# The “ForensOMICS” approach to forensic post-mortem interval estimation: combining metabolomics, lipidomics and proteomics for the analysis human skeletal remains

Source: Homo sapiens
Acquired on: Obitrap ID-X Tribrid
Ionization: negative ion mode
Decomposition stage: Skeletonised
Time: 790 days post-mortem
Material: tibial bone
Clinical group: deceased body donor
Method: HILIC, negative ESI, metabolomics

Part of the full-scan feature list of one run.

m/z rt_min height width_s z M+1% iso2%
719.566 9.77 5.5e4 19 - - -
895.652 9.77 3.4e4 31 - - -
1103.876 9.77 2.9e4 11 - - -
879.553 9.77 2.6e4 14 - - -
827.509 9.77 2.1e4 24 - - -
772.374 9.77 2.1e4 8 - - -
744.626 9.78 4.6e4 5 - - -
444.890 9.78 3.6e4 7 - - -
556.875 9.78 2.9e4 8 - - -
936.696 9.78 2.8e4 6 - - -
1032.750 9.78 2.7e4 4 - - -
446.262 9.78 2.5e4 11 - - -
754.654 9.79 5.8e4 5 1 45 -
632.806 9.79 3.2e4 9 - - -
453.924 9.79 2.7e4 8 - - -
684.507 9.79 2.5e4 22 - - -
766.780 9.79 2.5e4 6 - - -
714.616 9.79 2.5e4 3 - - -
384.873 9.79 2.2e4 6 - - -
554.867 9.80 3.3e4 31 - - -
530.865 9.80 3.0e4 16 - - -
642.834 9.80 2.9e4 11 - - -
987.694 9.80 2.6e4 16 - - -
724.643 9.80 2.5e4 5 - - -
717.563 9.80 2.3e4 17 - - -
644.573 9.81 2.8e4 4 - - -
577.865 9.81 2.5e4 11 - - -
992.656 9.81 5.1e4 3 1 48 -
654.602 9.81 4.7e4 5 - - -
715.618 9.81 3.1e4 5 - - -
680.573 9.81 2.7e4 3 - - -
875.709 9.81 2.4e4 5 - - -
688.599 9.82 8.4e4 5 - - -
727.388 9.82 3.1e4 8 - - -
946.649 9.82 2.8e4 3 - - -
855.558 9.82 2.8e4 12 - - -
763.679 9.82 2.4e4 2 - - -
723.552 9.82 2.3e4 5 - - -
705.595 9.84 8.7e4 3 1 60 -
690.601 9.84 7.7e4 5 1 50 -
800.641 9.84 5.2e4 6 - - -
818.562 9.84 4.2e4 7 1 62 -
789.694 9.84 4.0e4 4 - - -
842.793 9.84 2.8e4 7 - - -
735.543 9.84 2.1e4 14 - - -
844.630 9.85 6.7e4 12 - - -
687.495 9.85 4.7e4 5 - - -
736.642 9.85 4.4e4 4 - - -
744.582 9.85 3.9e4 7 - - -
940.794 9.85 3.7e4 5 - - -
764.777 9.85 2.5e4 9 - - -
607.324 9.85 2.5e4 18 - - -
804.599 9.86 4.9e4 5 - - -
926.582 9.87 3.1e4 3 - - -
559.306 9.87 2.5e4 30 - - -
482.874 9.87 2.5e4 5 - - -
972.659 9.88 6.8e4 39 - - -
786.594 9.88 5.4e4 5 - - -
664.587 9.88 4.8e4 5 - - -
640.578 9.88 4.2e4 8 - - -
792.546 9.88 3.9e4 5 - - -
697.615 9.88 3.4e4 4 - - -
622.854 9.88 2.9e4 41 - - -
1046.701 9.88 2.6e4 8 - - -
858.595 9.89 8.7e4 5 1 44 -
930.612 9.89 5.2e4 19 1 86 76
939.627 9.89 2.9e4 11 - - -
469.127 9.89 2.6e4 17 - - -
794.612 9.89 2.5e4 6 - - -
827.510 9.89 2.4e4 4 - - -
854.827 9.89 2.3e4 11 - - -
916.796 9.89 2.3e4 6 - - -
767.649 9.90 9.6e4 4 1 46 -
796.558 9.90 8.3e4 5 - - -
724.560 9.90 8.0e4 5 1 46 -
832.666 9.90 7.8e4 5 - - -
679.579 9.90 7.1e4 4 1 47 -
671.493 9.90 5.0e4 4 - - -
896.582 9.90 3.7e4 10 - - -
775.631 9.90 3.4e4 3 - - -
697.797 9.90 3.0e4 5 - - -
842.565 9.90 2.8e4 61 - - -
477.342 9.90 2.7e4 43 - - -
524.848 9.90 2.2e4 5 - - -
802.579 9.91 9.6e4 8 1 65 -
661.763 9.91 5.1e4 5 - - -
778.588 9.91 4.2e4 8 - - -
762.560 9.91 3.6e4 5 - - -
914.780 9.91 3.4e4 4 - - -
793.611 9.91 2.8e4 13 - - -
717.565 9.91 2.5e4 14 - - -
601.377 9.91 2.4e4 22 - - -
724.870 9.91 2.2e4 9 - - -
822.647 9.91 2.1e4 5 - - -
758.461 9.92 2.8e4 8 - - -
406.305 9.92 2.7e4 9 - - -
363.940 9.92 2.5e4 5 - - -
735.627 9.92 2.2e4 4 - - -
804.660 9.93 5.0e4 4 1 45 -
798.508 9.93 4.6e4 10 - - -
556.874 9.93 2.6e4 36 - - -
713.413 9.94 5.4e4 13 - - -
826.669 9.94 4.8e4 4 1 55 -
777.589 9.94 4.6e4 16 - - -
599.327 9.94 2.6e4 22 - - -
752.410 9.94 2.2e4 6 - - -
755.674 9.95 5.2e4 4 1 43 -
727.387 9.95 3.7e4 19 - - -
532.864 9.95 3.0e4 34 - - -
708.605 9.96 6.0e4 10 - - -
466.301 9.96 3.7e4 16 - - -
676.393 9.97 3.2e4 9 - - -
830.676 9.97 2.6e4 5 - - -
361.124 9.97 2.2e4 5 - - -
840.650 9.98 7.3e4 4 1 53 -
789.654 9.98 3.8e4 5 1 51 -
1119.883 9.98 3.0e4 9 - - -
852.602 9.98 2.4e4 7 - - -
583.214 9.98 2.3e4 5 - - -
987.694 9.99 3.6e4 26 - - -
745.431 9.99 2.9e4 20 - - -
577.865 9.99 2.4e4 42 - - -
815.710 10.00 3.4e4 9 - - -
842.792 10.00 2.9e4 20 - - -
486.880 10.00 2.7e4 86 - - -
468.895 10.00 2.2e4 24 - - -
908.641 10.01 2.6e4 16 - - -
718.636 10.02 3.3e4 3 1 67 -
628.871 10.03 4.9e4 70 - - -
731.595 10.03 3.1e4 5 - - -
789.474 10.03 2.7e4 27 - - -
963.634 10.03 2.5e4 10 - - -
694.538 10.03 2.4e4 9 - - -
1087.749 10.03 2.3e4 7 - - -
946.650 10.04 5.1e4 27 - - -
820.610 10.04 4.2e4 9 1 78 -
856.560 10.04 3.2e4 14 - - -
624.792 10.04 2.5e4 9 - - -
687.606 10.05 9.1e4 5 - - -
726.623 10.05 2.7e4 13 - - -
434.870 10.05 2.3e4 6 - - -
626.790 10.05 2.2e4 8 - - -
730.550 10.05 2.2e4 6 - - -
712.627 10.06 6.4e4 2 - - -
531.371 10.06 4.2e4 5 - - -
633.342 10.06 3.2e4 12 - - -
632.807 10.06 3.0e4 17 - - -
870.700 10.06 2.6e4 5 - - -
748.430 10.06 2.5e4 8 - - -
1046.765 10.06 2.4e4 4 - - -
710.362 10.06 2.2e4 3 - - -
592.836 10.06 2.2e4 10 - - -
709.534 10.06 2.1e4 6 - - -
721.409 10.07 3.6e4 13 - - -
879.554 10.07 3.2e4 29 - - -
841.726 10.08 3.2e4 13 - - -
488.322 10.08 2.1e4 27 - - -
738.659 10.08 4.2e4 7 1 53 -
736.604 10.09 5.6e4 4 1 53 -
844.799 10.09 2.3e4 6 - - -
835.654 10.09 2.2e4 22 - - -
733.439 10.09 2.1e4 5 - - -
555.476 10.10 7.2e4 5 1 36 -
782.594 10.10 4.1e4 4 1 56 -
534.282 10.10 2.2e4 27 - - -
991.637 10.11 3.8e4 13 - - -
885.705 10.11 3.1e4 4 - - -
748.563 10.11 2.8e4 4 - - -
723.552 10.11 2.7e4 8 - - -
618.351 10.11 2.6e4 16 - - -
452.310 10.11 2.3e4 7 - - -
848.618 10.12 4.7e4 3 1 58 -
826.621 10.13 1.1e5 5 1 61 -
751.654 10.13 4.5e4 6 1 52 -
903.600 10.13 3.5e4 8 - - -
703.443 10.13 2.4e4 35 - - -
666.634 10.13 2.3e4 6 - - -
398.885 10.13 2.1e4 31 - - -
714.841 10.14 3.0e4 43 - - -
746.563 10.14 2.5e4 4 - - -
1091.844 10.14 2.3e4 8 - - -
896.581 10.14 2.3e4 8 - - -
727.619 10.15 5.7e4 7 1 72 -
759.644 10.15 4.1e4 5 1 58 -
974.662 10.15 3.1e4 36 - - -
377.299 10.15 3.1e4 16 - - -
779.620 10.15 2.6e4 4 - - -
428.843 10.15 2.5e4 23 - - -
999.686 10.15 2.3e4 4 - - -
678.601 10.15 2.3e4 4 - - -
360.856 10.15 2.2e4 12 - - -
816.592 10.16 3.8e4 5 - - -
884.600 10.16 2.7e4 15 - - -
664.622 10.17 4.3e4 5 1 53 -
810.575 10.17 3.9e4 4 1 66 -
916.670 10.17 3.1e4 15 - - -
686.832 10.17 2.5e4 69 - - -
674.393 10.17 2.1e4 6 - - -
714.538 10.18 1.1e5 4 1 49 106
774.624 10.18 8.4e4 6 1 47 -
